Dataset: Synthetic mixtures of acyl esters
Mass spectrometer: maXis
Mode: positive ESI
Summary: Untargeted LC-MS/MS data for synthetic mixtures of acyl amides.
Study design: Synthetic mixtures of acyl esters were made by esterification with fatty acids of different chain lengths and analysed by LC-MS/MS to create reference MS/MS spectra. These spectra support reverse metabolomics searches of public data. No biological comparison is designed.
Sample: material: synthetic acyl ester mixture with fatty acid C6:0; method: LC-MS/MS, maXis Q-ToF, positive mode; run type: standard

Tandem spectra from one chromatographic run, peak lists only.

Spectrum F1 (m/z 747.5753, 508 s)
strong (>30%): 747.5751
medium (5-30%): 745.6342 377.2738 393.2976 479.3279 391.2808
weak (<5%): 153.1273 171.1363 493.3521 549.4077 323.2213 379.2823 245.2296

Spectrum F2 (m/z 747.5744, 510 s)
strong (>30%): 747.5738
medium (5-30%): 745.6096 631.4896 153.1282 563.4302 494.3478 359.2966 659.6017
weak (<5%): 263.2397 535.4195 309.2078 493.3605 479.3456 393.2984

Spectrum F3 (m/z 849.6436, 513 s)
strong (>30%): 849.6432
medium (5-30%): 733.5568 734.5649
weak (<5%): 846.6821 847.6741

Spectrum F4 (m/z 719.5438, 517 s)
strong (>30%): 719.5510
medium (5-30%): 377.2643 717.6077 378.2697 549.4160 603.4577 521.3820 350.3422 535.3950 379.2758
weak (<5%): 604.4597 365.2642 282.2812 507.3523

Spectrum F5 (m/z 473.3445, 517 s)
strong (>30%): 473.3444
weak (<5%): 211.0966

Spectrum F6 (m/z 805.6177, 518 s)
strong (>30%): 805.6183
medium (5-30%): 689.5373 690.5352 803.6369 693.5491

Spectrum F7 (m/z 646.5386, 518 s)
strong (>30%): 646.5369
medium (5-30%): 192.1352
weak (<5%): 310.3150

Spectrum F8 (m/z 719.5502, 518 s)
strong (>30%): 719.5449
medium (5-30%): 603.4653 717.6003 377.2654 282.2778 716.5807 522.3825 536.3994

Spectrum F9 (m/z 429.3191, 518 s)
strong (>30%): 429.3188
weak (<5%): 427.3151

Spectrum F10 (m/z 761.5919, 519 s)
strong (>30%): 761.5924 759.6465
medium (5-30%): 645.5086 329.1559
weak (<5%): 475.3734 725.5596 421.3320 759.5599

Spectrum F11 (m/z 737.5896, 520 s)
strong (>30%): 737.5908 621.5115
medium (5-30%): 734.5761 622.5074 735.6091 735.5632 735.4828
weak (<5%): 733.6088 618.4851 623.5242

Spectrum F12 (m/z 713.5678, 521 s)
strong (>30%): 713.5679
medium (5-30%): 419.3143 597.4857 420.3182 598.4872
weak (<5%): 303.2286 258.2383 599.4898 711.5212 711.4253

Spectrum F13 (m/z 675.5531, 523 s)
strong (>30%): 675.5533
medium (5-30%): 379.2829
weak (<5%): 559.4713 380.2870 633.5071 634.5066 560.4760

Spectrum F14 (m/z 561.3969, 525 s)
strong (>30%): 561.3965
medium (5-30%): 559.4646
weak (<5%): 195.1015 559.3572

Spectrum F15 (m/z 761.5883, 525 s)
strong (>30%): 761.5934 759.6470
medium (5-30%): 758.6580 391.2812 363.2510 359.0263 405.3062 759.5320
weak (<5%): 645.5032 300.0764

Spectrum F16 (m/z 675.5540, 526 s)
strong (>30%): 675.5527
weak (<5%): 379.2853 633.5034 380.2811 634.5052 392.3860

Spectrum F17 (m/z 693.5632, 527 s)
strong (>30%): 693.5631 577.4813
medium (5-30%): 578.4840 690.5721 691.5610 324.3259 338.3399
weak (<5%): 408.3115 358.3116 579.4889 325.3264 691.4922 342.3416 596.5710 407.3144 343.3503 580.4987

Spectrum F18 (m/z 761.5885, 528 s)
strong (>30%): 761.5907 759.6449
medium (5-30%): 507.3680 493.3497 645.5051 758.6550 674.6063 577.4434
weak (<5%): 391.2820 309.2003

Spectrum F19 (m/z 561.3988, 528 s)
strong (>30%): 561.4009
medium (5-30%): 559.3809 559.4669
weak (<5%): 559.3181

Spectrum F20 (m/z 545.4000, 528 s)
strong (>30%): 545.4019

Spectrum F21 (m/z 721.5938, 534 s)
strong (>30%): 719.5452 265.1411
medium (5-30%): 721.5957 718.6078 591.4631
weak (<5%): 266.1440 282.2763

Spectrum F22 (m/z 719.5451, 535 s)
strong (>30%): 719.5427 265.1411
medium (5-30%): 717.5970 591.4601 266.1446
weak (<5%): 592.4600 282.2811 447.3334

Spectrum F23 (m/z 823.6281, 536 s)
strong (>30%): 823.6266
medium (5-30%): 820.6345 821.6356 819.6302 393.2950 704.5416
weak (<5%): 708.5616 820.5169

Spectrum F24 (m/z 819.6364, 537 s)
strong (>30%): 819.6323 817.6465
medium (5-30%): 703.5407 704.5469 535.3970 393.2964
weak (<5%): 817.7169 705.5488

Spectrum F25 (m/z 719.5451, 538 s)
strong (>30%): 717.6000
medium (5-30%): 719.5490 265.1429 463.3760 631.5670

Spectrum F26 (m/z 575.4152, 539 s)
strong (>30%): 575.4143
medium (5-30%): 573.3946
weak (<5%): 310.3062 205.0851 447.2250

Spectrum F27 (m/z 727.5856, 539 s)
strong (>30%): 727.5881
medium (5-30%): 419.3129 611.5026 463.3817 612.5013 331.2738 433.3310

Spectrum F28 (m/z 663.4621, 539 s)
strong (>30%): 661.5366 663.4661
medium (5-30%): 660.5546 149.1316
weak (<5%): 661.4488

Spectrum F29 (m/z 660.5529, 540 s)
strong (>30%): 660.5527
medium (5-30%): 206.1503 477.4002

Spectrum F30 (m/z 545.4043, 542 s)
strong (>30%): 545.4037
medium (5-30%): 543.3943
weak (<5%): 209.0752

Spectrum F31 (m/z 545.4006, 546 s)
strong (>30%): 545.4033
weak (<5%): 401.2759 543.3716

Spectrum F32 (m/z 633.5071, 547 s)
strong (>30%): 633.5083
medium (5-30%): 477.3933

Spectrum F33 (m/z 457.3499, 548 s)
strong (>30%): 457.3493
medium (5-30%): 255.1167

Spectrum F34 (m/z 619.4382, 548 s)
strong (>30%): 619.4366
medium (5-30%): 540.0028 617.4239
weak (<5%): 167.1428 477.9872 558.0081 413.9836 393.9773

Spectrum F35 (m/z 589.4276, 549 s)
strong (>30%): 589.4277
medium (5-30%): 263.2371
weak (<5%): 245.2233

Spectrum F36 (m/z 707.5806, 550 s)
strong (>30%): 707.5811 591.4948
medium (5-30%): 704.5885 705.5858 592.4985
weak (<5%): 310.3121 338.3388 705.4926 593.5024

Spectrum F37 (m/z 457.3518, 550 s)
strong (>30%): 457.3511
medium (5-30%): 223.0948
weak (<5%): 455.3371

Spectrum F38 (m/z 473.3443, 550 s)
strong (>30%): 473.3470
medium (5-30%): 471.3296
weak (<5%): 237.1107

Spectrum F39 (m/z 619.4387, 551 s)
strong (>30%): 619.4404
medium (5-30%): 540.0120 558.0195
weak (<5%): 393.9754 617.4263 265.2581 237.1098 245.9394

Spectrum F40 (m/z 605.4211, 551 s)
strong (>30%): 605.4244
medium (5-30%): 603.4065

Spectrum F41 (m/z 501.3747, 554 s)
strong (>30%): 501.3766

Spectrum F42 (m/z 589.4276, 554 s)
strong (>30%): 589.4299
medium (5-30%): 587.4034

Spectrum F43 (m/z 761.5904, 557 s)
strong (>30%): 761.5964 759.6409
medium (5-30%): 758.6570 419.3194
weak (<5%): 645.5067

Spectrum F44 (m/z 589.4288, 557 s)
strong (>30%): 589.4288

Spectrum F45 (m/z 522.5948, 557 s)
strong (>30%): 522.5977
medium (5-30%): 519.3534
weak (<5%): 225.0424 193.0851 223.0934 267.1239

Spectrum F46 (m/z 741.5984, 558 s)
strong (>30%): 741.5988 419.3136
medium (5-30%): 625.5137 626.5208 420.3159
weak (<5%): 303.2280 345.2783 627.5251 421.3184

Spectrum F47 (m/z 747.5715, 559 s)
strong (>30%): 747.5700 745.6307
medium (5-30%): 744.6078 405.2977 350.3442 419.3091 577.4476 353.3573

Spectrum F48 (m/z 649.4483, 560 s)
strong (>30%): 647.5194
medium (5-30%): 649.4486 365.2670 647.4285

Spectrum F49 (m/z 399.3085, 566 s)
strong (>30%): 399.3102
medium (5-30%): 397.1797 269.1407

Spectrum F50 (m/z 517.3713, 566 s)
strong (>30%): 517.3709
medium (5-30%): 515.3532 299.0623 515.3998
weak (<5%): 221.1156

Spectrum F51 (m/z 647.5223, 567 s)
strong (>30%): 647.5223
medium (5-30%): 477.3933
weak (<5%): 478.3938 193.1191 365.2625

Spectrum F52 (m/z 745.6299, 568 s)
strong (>30%): 745.6327
medium (5-30%): 477.3880
weak (<5%): 177.1672 304.2556

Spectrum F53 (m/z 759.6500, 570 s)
strong (>30%): 759.6472
weak (<5%): 449.3557 757.6275

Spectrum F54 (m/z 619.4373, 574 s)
strong (>30%): 619.4385
medium (5-30%): 540.0084 617.3152
weak (<5%): 329.1579 289.9397 477.9867 617.4176 335.1856 617.4608

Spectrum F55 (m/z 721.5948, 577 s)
strong (>30%): 721.5940 605.5103
medium (5-30%): 606.5159
weak (<5%): 607.5445 324.3249 719.4844 335.1840

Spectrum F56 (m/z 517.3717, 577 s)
strong (>30%): 517.3727
medium (5-30%): 515.3575
weak (<5%): 197.0812

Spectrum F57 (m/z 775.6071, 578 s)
strong (>30%): 775.6065
medium (5-30%): 405.2996 659.5156 663.5367 503.3988 517.4204 305.1704 772.7156 773.6018

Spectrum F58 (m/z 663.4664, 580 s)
strong (>30%): 663.4675 661.5390
medium (5-30%): 661.4475 661.4074
weak (<5%): 291.1590

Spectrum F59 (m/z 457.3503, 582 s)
strong (>30%): 457.3497
weak (<5%): 255.1193

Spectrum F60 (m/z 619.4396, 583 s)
strong (>30%): 619.4393
medium (5-30%): 540.0036
weak (<5%): 413.9787 617.4158 411.9795 313.1641 475.9962
